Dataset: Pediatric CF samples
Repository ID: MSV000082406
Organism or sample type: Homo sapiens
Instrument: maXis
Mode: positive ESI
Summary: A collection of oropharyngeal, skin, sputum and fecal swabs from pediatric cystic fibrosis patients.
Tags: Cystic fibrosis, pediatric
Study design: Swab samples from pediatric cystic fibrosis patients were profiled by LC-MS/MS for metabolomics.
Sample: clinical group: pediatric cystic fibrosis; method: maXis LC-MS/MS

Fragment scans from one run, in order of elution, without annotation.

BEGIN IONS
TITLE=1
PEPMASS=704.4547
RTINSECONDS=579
225.0374 15
249.0018 19
267.0112 18
295.0061 35
297.0213 100
298.0245 17
313.0184 25
315.0323 85
316.0363 13
365.1332 10
369.0785 12
371.0967 26
427.1563 15
651.3387 15
END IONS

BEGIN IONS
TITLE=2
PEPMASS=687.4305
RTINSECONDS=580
223.0166 15
225.0360 18
229.0322 14
248.9985 15
251.0127 13
267.0078 11
269.0230 11
295.0069 15
297.0222 100
298.0313 12
301.0131 20
313.0184 12
315.0309 59
371.0969 14
END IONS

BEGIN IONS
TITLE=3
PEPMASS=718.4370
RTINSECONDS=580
239.0891 30
255.0122 11
267.0856 16
295.1526 18
311.0011 20
323.1461 38
349.1266 11
367.0670 13
367.1384 31
397.2212 12
423.1983 100
424.2052 17
497.2739 34
525.2714 16
END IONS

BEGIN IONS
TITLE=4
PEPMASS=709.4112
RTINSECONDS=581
337.1034 15
338.1062 3
365.1312 7
579.2768 3
651.3346 7
652.3350 4
653.3489 8
654.3613 3
707.3968 66
709.4111 100
END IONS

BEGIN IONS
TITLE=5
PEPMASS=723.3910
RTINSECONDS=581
296.1657 1
324.1517 1
337.1003 4
424.2073 1
521.2747 1
537.1910 1
556.1954 1
593.2603 1
611.2666 5
667.3257 17
668.3312 7
670.3372 1
721.4102 5
723.3914 100
END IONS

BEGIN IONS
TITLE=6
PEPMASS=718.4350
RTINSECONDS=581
239.0885 21
267.0834 12
293.0631 12
295.1523 17
311.0018 17
311.0757 20
323.1462 45
349.1251 15
367.1367 24
397.2198 15
423.1996 100
424.2023 21
497.2712 27
525.2704 15
END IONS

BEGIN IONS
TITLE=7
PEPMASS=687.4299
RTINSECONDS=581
223.0173 16
225.0419 28
249.0001 25
251.0192 14
255.0134 14
297.0234 100
298.0254 14
301.0203 17
313.0130 23
315.0329 49
316.0274 14
323.1538 20
369.0772 15
685.5132 28
END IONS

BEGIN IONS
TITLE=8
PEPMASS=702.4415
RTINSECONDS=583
163.0778 13
248.9989 22
267.0133 33
295.0086 42
297.0230 67
309.2794 14
313.0161 33
315.0313 100
323.0785 18
369.0774 14
371.0935 18
379.1365 15
393.2934 28
700.5226 12
END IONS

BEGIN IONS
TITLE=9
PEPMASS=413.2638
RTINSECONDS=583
133.0953 10
134.0587 9
139.8943 11
179.0863 8
186.1082 8
189.0156 42
197.1293 8
214.0939 7
221.1470 7
223.2004 7
301.1366 52
301.2107 7
302.1368 23
413.2623 100
END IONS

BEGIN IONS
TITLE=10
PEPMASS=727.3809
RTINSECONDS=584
337.1019 100
338.1055 16
723.3906 9
724.3949 13
725.3973 4
END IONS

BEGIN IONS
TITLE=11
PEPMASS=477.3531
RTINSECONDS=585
178.0948 2
179.1030 2
197.1103 2
225.0372 2
231.1376 2
251.0442 3
257.8350 2
329.2377 2
337.1118 2
349.1422 2
461.3439 2
472.2358 1
475.2928 3
477.3530 100
END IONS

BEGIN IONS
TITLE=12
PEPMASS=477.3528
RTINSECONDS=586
95.0779 3
105.0273 3
148.0717 3
167.1029 3
178.1734 4
195.1328 3
199.1290 3
213.1846 4
337.1176 3
369.2905 3
425.3327 6
425.3676 3
440.3553 3
477.3521 100
END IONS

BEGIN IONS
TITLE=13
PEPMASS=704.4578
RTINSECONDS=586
225.0354 11
227.1227 9
269.0280 9
295.0052 9
297.0223 74
298.0279 12
315.0321 100
316.0339 12
337.0999 47
365.1346 53
366.1403 10
371.0949 17
427.1576 13
701.4979 7
END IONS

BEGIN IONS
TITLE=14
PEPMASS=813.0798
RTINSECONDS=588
117.0857 66
157.1181 47
175.1295 100
186.1204 51
215.1452 37
233.1729 87
244.1615 40
270.7081 35
291.2115 59
407.3026 43
447.2957 41
563.3774 35
811.5674 50
813.0812 33
END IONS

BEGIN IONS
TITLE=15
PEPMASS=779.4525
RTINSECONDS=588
115.0761 9
117.0863 8
175.1295 22
291.2143 16
337.1017 15
338.1038 8
447.2881 15
503.3131 7
505.3282 11
621.4212 8
677.3828 7
737.4972 8
777.5121 13
779.4545 100
END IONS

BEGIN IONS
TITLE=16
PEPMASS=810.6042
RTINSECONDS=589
115.0716 21
117.0854 79
157.1193 38
175.1296 100
215.1449 22
233.1725 92
244.1625 21
273.1814 26
291.2178 27
389.2505 35
407.3004 26
483.3593 23
505.3391 20
804.5630 22
END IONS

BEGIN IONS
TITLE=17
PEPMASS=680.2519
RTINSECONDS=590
337.1027 57
338.1013 5
365.1342 100
366.1391 24
677.4959 7
END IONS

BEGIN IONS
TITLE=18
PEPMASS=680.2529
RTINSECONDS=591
309.2790 8
337.1009 40
338.1082 13
365.1336 100
366.1375 22
367.1437 7
677.5012 4
END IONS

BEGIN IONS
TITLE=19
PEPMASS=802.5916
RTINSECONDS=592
157.1165 16
175.1285 100
233.1719 47
251.1862 22
291.2162 40
365.1329 29
367.2705 20
425.3102 19
447.2893 28
465.3327 21
491.3662 19
799.5900 49
800.5889 35
802.5939 19
END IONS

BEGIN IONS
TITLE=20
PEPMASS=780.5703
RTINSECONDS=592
117.0872 34
157.1165 53
166.1240 26
175.1304 44
215.1498 35
233.1709 75
234.1735 33
337.1046 100
365.1336 72
616.4675 30
777.4900 43
777.5248 41
778.4400 37
780.5636 42
END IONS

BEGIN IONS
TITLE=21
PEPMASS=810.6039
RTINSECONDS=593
115.0707 28
117.0868 62
157.1205 25
175.1294 100
186.1209 50
215.1421 31
233.1718 92
244.1627 35
273.1864 30
291.2140 33
349.2551 25
389.2536 28
447.2939 25
621.4167 26
END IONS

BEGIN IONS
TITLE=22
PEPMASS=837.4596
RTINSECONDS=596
133.0817 5
233.1707 5
235.1269 5
311.3015 6
337.1096 6
492.3652 7
524.3671 5
782.4037 5
833.5690 5
834.4601 5
835.4415 5
835.5950 21
835.6485 5
837.4595 100
END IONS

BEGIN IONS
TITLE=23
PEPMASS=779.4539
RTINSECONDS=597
175.1286 5
233.1741 4
337.1015 4
365.1395 8
447.2895 6
497.3458 4
505.3369 5
525.8575 4
563.3776 6
621.4146 4
737.5093 4
777.4473 5
777.5125 11
779.4570 100
END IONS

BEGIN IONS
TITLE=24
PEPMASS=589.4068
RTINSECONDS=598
161.1255 6
191.1109 6
195.0959 6
213.1609 8
249.1045 10
267.1216 6
305.1296 8
331.1483 11
335.2173 7
343.3041 6
344.3141 6
587.4451 6
587.5734 7
589.4136 100
END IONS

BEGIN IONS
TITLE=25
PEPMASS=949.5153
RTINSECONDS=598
121.1032 7
183.1168 7
192.1383 9
287.2474 7
293.2124 9
312.2133 8
323.2680 7
521.4193 12
533.3890 23
945.6201 8
946.6559 15
947.6491 8
947.7139 12
949.5096 100
END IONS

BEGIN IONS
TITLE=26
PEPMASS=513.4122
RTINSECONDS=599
99.0425 11
101.0527 5
151.0627 5
159.1148 11
179.1077 5
192.1056 6
210.1143 5
211.2024 5
261.1078 7
267.1915 6
315.1339 6
475.4052 5
511.4066 13
513.4131 100
END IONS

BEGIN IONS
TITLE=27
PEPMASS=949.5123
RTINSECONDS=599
109.0955 11
193.1236 12
337.1038 16
365.1330 12
533.3752 41
534.3762 12
753.5417 10
923.5535 10
945.6522 11
945.7090 10
946.6804 12
947.5882 19
947.6558 16
949.5057 100
END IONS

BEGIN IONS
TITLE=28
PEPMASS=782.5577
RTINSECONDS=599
115.0705 10
117.0881 17
157.1217 11
175.1287 11
233.1734 32
337.1046 16
365.1328 28
447.3076 11
467.3077 10
619.4297 13
779.4526 100
779.5783 10
780.4568 78
780.5833 17
END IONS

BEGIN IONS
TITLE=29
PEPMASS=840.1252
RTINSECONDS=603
117.0866 21
157.1201 9
175.1285 32
186.1200 10
233.1712 27
291.2124 14
465.3373 10
563.3829 9
621.4166 8
677.4594 8
679.4462 10
837.4540 100
838.4601 54
840.1256 12
END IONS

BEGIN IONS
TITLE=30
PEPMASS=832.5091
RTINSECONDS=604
175.1300 12
321.0208 16
369.0059 12
379.1356 16
381.1552 19
423.0898 13
425.1408 14
435.1972 20
453.1407 14
481.2054 16
537.2691 99
538.2706 36
639.3365 100
640.3314 19
END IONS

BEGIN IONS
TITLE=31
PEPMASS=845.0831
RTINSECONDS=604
117.0841 20
157.1197 20
175.1276 18
186.1230 26
233.1713 25
389.2514 18
447.2961 22
505.3380 22
679.4598 19
737.5007 19
842.1045 27
842.6036 55
843.1202 17
845.0850 100
END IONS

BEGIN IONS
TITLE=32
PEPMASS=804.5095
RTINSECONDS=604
269.0222 25
279.0109 15
297.0217 15
313.0193 25
335.1440 29
337.1053 14
341.0116 100
359.0230 55
360.0292 17
365.1290 22
415.0841 26
471.1418 40
527.2100 21
801.0295 49
END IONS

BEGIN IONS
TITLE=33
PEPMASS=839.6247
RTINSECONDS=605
117.0881 16
157.1183 15
175.1298 31
186.1205 14
215.1410 13
233.1710 41
244.1625 13
273.1865 10
291.2103 16
447.2931 12
737.4950 11
836.4810 13
837.4585 100
839.6287 15
END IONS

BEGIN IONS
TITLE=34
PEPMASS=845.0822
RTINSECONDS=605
117.0850 29
175.1288 34
186.1199 24
215.1416 28
233.1714 23
244.1634 24
273.1838 33
389.2500 27
447.2880 34
621.4196 23
679.4639 24
842.1043 40
842.6017 56
845.0815 100
END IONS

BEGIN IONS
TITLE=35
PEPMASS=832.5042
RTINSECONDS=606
233.1736 29
279.0857 29
367.0305 41
435.2020 25
437.2148 18
453.1340 27
481.2039 38
507.2252 22
509.2015 24
537.2728 100
538.2710 56
639.3350 93
640.3383 40
679.4559 20
END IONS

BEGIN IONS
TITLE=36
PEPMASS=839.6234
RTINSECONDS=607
117.0868 16
157.1167 10
175.1290 23
186.1217 11
215.1444 11
233.1715 27
244.1620 10
273.1842 15
291.2135 14
349.2562 9
505.3367 9
836.4776 9
837.4600 100
839.6248 15
END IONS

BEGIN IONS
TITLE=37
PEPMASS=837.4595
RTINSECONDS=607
99.0750 4
115.0714 6
117.0853 11
157.1193 7
175.1296 20
215.1629 4
233.1713 19
291.2147 7
349.2567 6
425.3104 4
679.4568 4
781.3983 5
835.4771 19
837.4582 100
END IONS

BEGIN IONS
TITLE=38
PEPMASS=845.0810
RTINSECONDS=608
157.1181 19
175.1302 25
186.1191 46
215.1417 30
244.1619 22
273.1848 25
389.2495 18
447.2938 23
505.3319 20
679.4586 20
842.1006 28
842.6008 46
843.1036 22
845.0804 100
END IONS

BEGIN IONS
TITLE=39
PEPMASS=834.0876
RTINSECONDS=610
117.0866 70
157.1172 41
175.1304 100
215.1434 28
233.1715 65
337.1006 32
407.3027 34
447.2885 33
505.3322 23
639.3250 44
640.3392 30
831.5547 25
831.6303 33
831.6795 23
END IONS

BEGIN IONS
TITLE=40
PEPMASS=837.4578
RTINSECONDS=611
115.0709 39
117.0867 68
157.1182 28
175.1303 100
215.1609 19
233.1726 89
291.2139 49
367.2656 18
425.3059 22
447.2885 18
505.3307 29
679.4592 27
737.5026 19
837.4606 46
END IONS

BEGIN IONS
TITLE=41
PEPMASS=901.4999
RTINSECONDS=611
173.1246 4
423.3540 9
466.2301 4
471.3450 10
472.3509 6
477.3329 5
479.3576 7
571.3842 4
591.4312 7
737.4122 5
812.4902 5
898.6823 5
899.6556 5
901.5067 100
END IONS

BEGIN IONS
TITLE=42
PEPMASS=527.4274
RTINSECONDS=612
93.0646 6
111.0765 7
135.1179 5
148.1145 5
164.1179 7
169.1182 8
177.1175 5
225.1051 5
275.1636 6
279.2302 8
350.3231 7
437.2217 6
525.4099 12
527.4299 100
END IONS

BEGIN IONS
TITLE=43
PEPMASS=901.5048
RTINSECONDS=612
95.0814 6
312.1495 6
323.2604 8
337.1056 6
365.1388 10
472.3155 8
590.4228 10
633.3439 10
635.3342 6
651.3346 6
899.5993 7
899.6459 6
899.7608 10
901.5020 100
END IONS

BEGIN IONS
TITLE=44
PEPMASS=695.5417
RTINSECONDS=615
98.0554 10
227.1925 9
256.1325 16
262.2446 9
309.2793 49
320.1417 16
365.1361 21
419.2335 10
565.3781 9
692.0282 9
692.5096 13
693.5131 43
693.5719 13
695.5390 100
END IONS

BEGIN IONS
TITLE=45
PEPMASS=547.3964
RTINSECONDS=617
105.0718 8
125.0700 12
163.1117 9
163.1320 8
189.0839 9
249.1015 8
261.1367 13
275.1263 7
306.2277 7
337.1006 18
461.3180 7
545.3629 10
545.4159 9
547.3984 100
END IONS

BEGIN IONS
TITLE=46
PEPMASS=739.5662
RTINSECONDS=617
133.0808 12
149.1321 9
177.1103 11
227.2013 9
260.2302 18
325.2803 15
337.0985 20
343.2797 10
421.3515 13
622.4583 9
678.6082 10
736.4945 10
737.5613 17
739.5691 100
END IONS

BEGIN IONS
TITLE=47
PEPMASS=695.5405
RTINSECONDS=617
175.0308 11
227.1985 22
245.2236 13
262.2491 47
280.2607 10
320.1488 13
321.1497 13
355.2823 9
692.5237 9
692.6190 18
693.4844 22
693.5323 15
693.5967 10
695.5428 100
END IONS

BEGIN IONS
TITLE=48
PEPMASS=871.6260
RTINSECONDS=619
115.0725 33
117.0852 47
157.1208 66
175.1306 100
186.1212 69
215.1416 43
233.1717 68
273.1867 58
389.2472 34
447.2902 34
737.4963 29
869.1447 38
869.6677 31
871.6254 87
END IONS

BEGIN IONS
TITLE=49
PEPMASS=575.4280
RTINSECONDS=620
123.0396 4
123.1150 5
162.1367 4
185.1453 6
233.1133 11
261.1071 14
317.1726 20
319.1860 100
320.1899 23
337.1041 16
338.1145 5
365.1271 4
573.4086 12
575.4249 54
END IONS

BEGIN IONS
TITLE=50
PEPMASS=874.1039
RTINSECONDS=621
117.0875 27
157.1199 23
175.1300 33
186.1205 29
233.1712 34
244.1652 22
291.2159 20
447.2905 21
505.3341 21
563.3790 20
871.1228 58
871.6221 61
872.1183 39
874.1031 100
END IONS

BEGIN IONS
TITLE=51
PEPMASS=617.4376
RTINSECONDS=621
83.0787 4
118.0892 4
311.2857 10
331.1512 8
333.1640 27
334.1687 4
335.1799 8
335.2189 4
360.2123 6
503.3249 6
614.4375 7
615.4148 10
615.4538 9
617.4397 100
END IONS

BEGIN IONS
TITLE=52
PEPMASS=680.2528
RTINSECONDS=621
337.1033 51
338.1067 11
365.1341 100
366.1369 26
END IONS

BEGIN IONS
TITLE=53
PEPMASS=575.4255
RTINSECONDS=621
87.0414 13
135.1132 11
161.0896 10
185.1484 18
199.1643 9
233.1116 14
319.1869 50
320.1931 16
337.1032 36
338.1074 13
366.1353 14
505.3954 11
573.4109 30
575.4193 100
END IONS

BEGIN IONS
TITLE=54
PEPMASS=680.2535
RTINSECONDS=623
337.1029 54
338.1068 8
365.1346 100
366.1336 26
END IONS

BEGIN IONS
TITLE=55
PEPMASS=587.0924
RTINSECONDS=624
117.0866 100
157.1235 53
186.1180 40
233.1736 77
331.2080 60
389.2466 59
438.2846 56
447.2898 76
448.2978 40
505.3456 66
554.3580 46
563.3721 57
585.4084 38
585.4700 69
END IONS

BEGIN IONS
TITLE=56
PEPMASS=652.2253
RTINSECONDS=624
337.1028 100
338.1049 28
339.1083 4
END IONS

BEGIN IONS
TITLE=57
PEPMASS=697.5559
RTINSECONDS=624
125.0940 9
173.1291 12
190.0160 8
221.1534 13
263.2487 13
285.1310 9
317.2075 10
325.2176 8
359.2056 9
415.2045 10
633.4589 9
695.4454 11
695.5386 91
697.5569 100
END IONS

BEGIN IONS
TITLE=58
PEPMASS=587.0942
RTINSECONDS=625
175.1285 27
186.1256 28
233.1094 25
233.1756 50
291.2121 24
313.2033 27
351.2183 27
389.2500 31
447.2906 78
487.3220 36
505.3290 79
506.3402 34
563.3687 39
585.4631 100
END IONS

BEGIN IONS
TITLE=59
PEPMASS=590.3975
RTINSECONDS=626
117.0889 42
233.1729 33
307.1906 48
317.1708 26
389.2450 61
409.2562 29
447.2863 68
505.3315 44
505.3604 31
506.3290 28
587.4300 34
587.5455 51
588.5599 28
590.3956 100
END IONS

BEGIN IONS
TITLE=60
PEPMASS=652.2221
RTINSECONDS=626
337.1035 100
338.1065 15
END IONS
